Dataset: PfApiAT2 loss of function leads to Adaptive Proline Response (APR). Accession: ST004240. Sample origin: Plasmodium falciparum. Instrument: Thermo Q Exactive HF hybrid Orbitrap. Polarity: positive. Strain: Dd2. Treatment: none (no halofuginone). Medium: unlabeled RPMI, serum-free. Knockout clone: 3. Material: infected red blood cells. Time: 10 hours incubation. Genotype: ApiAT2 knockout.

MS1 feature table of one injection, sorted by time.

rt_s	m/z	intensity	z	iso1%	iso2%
262	697.209	4.0e5	-	-	-
263	618.181	5.3e5	-	-	-
263	187.218	4.9e5	-	-	-
263	124.087	3.2e6	-	-	-
263	187.218	6.3e5	-	-	-
263	671.176	5.7e5	1	45	-
263	107.070	3.4e5	-	-	-
264	83.576	3.5e5	-	-	-
266	124.087	3.2e6	-	-	-
266	339.118	4.6e5	1	19	-
266	334.326	1.0e6	1	23	-
266	86.096	3.2e5	-	-	-
266	186.214	1.5e6	-	-	-
266	334.337	3.2e5	-	-	-
268	124.087	2.9e6	-	-	-
268	108.081	3.1e6	-	-	-
268	187.219	7.4e5	-	-	-
269	187.218	8.8e5	-	-	-
269	214.079	2.9e5	-	-	-
270	124.087	3.0e6	-	-	-
270	146.980	4.4e5	-	-	-
270	700.425	4.0e5	1	53	-
270	353.047	3.3e5	-	-	-
270	187.218	9.3e5	-	-	-
271	83.576	6.0e5	-	-	-
271	186.215	1.9e6	-	-	-
271	334.277	2.6e5	-	-	-
271	74.096	3.2e6	-	-	-
271	186.213	2.0e6	-	-	-
271	118.065	1.0e6	-	-	-
272	284.347	2.7e5	-	-	-
272	83.576	5.9e5	-	-	-
273	139.050	2.2e6	-	-	-
274	187.221	4.5e5	-	-	-
274	74.096	3.1e6	-	-	-
274	139.050	2.6e6	-	-	-
274	83.576	6.6e5	-	-	-
274	190.071	4.8e5	-	-	-
275	220.081	4.4e5	-	-	-
275	455.287	3.5e5	2	44	-
276	187.218	1.2e6	-	-	-
276	130.050	6.6e5	-	-	-
276	86.095	5.5e5	-	-	-
276	186.213	2.6e6	1	8	-
276	83.576	8.1e5	-	-	-
276	334.283	6.5e5	-	-	-
276	335.292	4.2e5	-	-	-
277	74.096	3.1e6	-	-	-
277	80.948	5.8e5	-	-	-
277	334.277	3.7e5	-	-	-
277	214.079	2.7e5	-	-	-
278	338.340	4.1e5	-	-	-
278	104.107	3.8e5	-	-	-
278	298.346	3.5e5	-	-	-
278	186.235	6.3e5	-	-	-
278	362.341	5.9e5	-	-	-
278	150.055	3.0e6	-	-	-
278	187.218	1.0e6	-	-	-
279	182.081	9.9e5	1	16	-
279	334.348	3.7e5	-	-	-
279	150.055	3.2e6	-	-	-
279	217.088	3.0e5	-	-	-
279	348.325	2.8e5	-	-	-
279	326.377	2.7e5	-	-	-
280	270.315	6.1e5	-	-	-
280	335.292	5.3e5	-	-	-
280	597.487	2.9e5	-	-	-
280	242.284	1.1e6	1	24	-
280	337.320	8.9e5	-	-	-
280	335.334	6.4e5	-	-	-
280	599.503	6.1e5	1	42	-
280	361.365	3.1e5	-	-	-
280	333.618	2.6e5	-	-	-
280	601.518	9.5e5	1	57	-
280	603.534	6.3e5	-	-	-
281	360.362	1.2e6	-	-	-
281	83.576	1.1e6	-	-	-
281	575.502	3.0e5	-	-	-
281	359.305	3.4e5	-	-	-
281	83.827	3.0e5	-	-	-
282	186.236	5.2e5	-	-	-
282	186.256	2.6e5	-	-	-
282	350.305	7.4e5	-	-	-
282	377.145	4.7e5	-	-	-
282	170.154	2.9e5	-	-	-
282	186.207	9.6e5	-	-	-
282	368.424	4.7e5	-	-	-
282	186.245	4.0e5	-	-	-
282	286.273	3.3e5	-	-	-
282	256.299	3.2e5	-	-	-
282	604.537	3.6e5	-	-	-
282	186.197	3.2e5	-	-	-
283	187.218	1.5e6	-	-	-
283	304.299	1.1e6	-	-	-
283	529.833	3.3e5	-	-	-
283	177.043	2.6e5	-	-	-
284	529.331	5.1e5	-	-	-
284	330.300	1.0e6	-	-	-
284	284.343	3.3e5	-	-	-
284	200.237	4.4e5	-	-	-
